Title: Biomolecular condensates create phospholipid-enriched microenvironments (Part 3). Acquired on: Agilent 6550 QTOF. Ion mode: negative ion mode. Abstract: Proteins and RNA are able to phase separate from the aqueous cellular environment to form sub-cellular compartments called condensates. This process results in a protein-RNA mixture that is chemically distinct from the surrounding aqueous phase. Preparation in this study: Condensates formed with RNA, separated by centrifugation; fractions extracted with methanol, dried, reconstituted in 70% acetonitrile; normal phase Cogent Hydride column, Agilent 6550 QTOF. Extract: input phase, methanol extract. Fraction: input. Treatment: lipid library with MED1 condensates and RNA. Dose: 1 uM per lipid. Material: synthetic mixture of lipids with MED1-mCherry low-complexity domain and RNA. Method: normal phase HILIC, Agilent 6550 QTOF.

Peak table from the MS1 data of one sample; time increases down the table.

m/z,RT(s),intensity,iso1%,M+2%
498.153,1160,9.7e3,-,-
130.995,1160,8.5e3,-,-
197.081,1160,8.2e3,-,-
233.980,1160,6.5e3,-,-
183.004,1160,5.7e3,-,-
294.179,1161,3.6e4,22,-
207.139,1161,3.2e4,-,-
295.156,1161,1.1e4,-,-
312.900,1161,7.1e3,-,-
455.002,1161,6.7e3,-,-
236.107,1161,6.0e3,-,-
214.969,1161,5.8e3,-,-
308.192,1161,5.7e3,-,-
42.002,1161,5.0e3,-,-
340.001,1162,2.6e4,-,-
156.029,1162,1.3e4,-,-
389.164,1162,9.7e3,-,-
327.181,1162,8.3e3,-,-
209.155,1162,6.9e3,-,-
211.134,1163,1.8e4,-,-
174.041,1163,9.3e3,-,-
396.870,1163,9.1e3,-,-
302.930,1163,7.9e3,-,-
156.003,1164,2.6e4,-,-
275.165,1164,1.9e4,-,-
157.001,1164,1.8e4,-,-
419.174,1164,1.6e4,-,-
324.190,1164,1.6e4,-,-
272.088,1164,1.0e4,-,-
277.146,1164,9.5e3,-,-
294.890,1164,8.2e3,-,-
453.998,1165,2.7e4,-,-
311.177,1165,1.6e4,-,-
247.170,1165,1.1e4,-,-
406.161,1165,1.1e4,-,-
227.092,1166,1.2e4,-,-
468.014,1166,1.1e4,-,-
42.999,1168,1.6e4,-,-
307.191,1169,2.6e4,-,-
320.118,1170,3.0e4,-,-
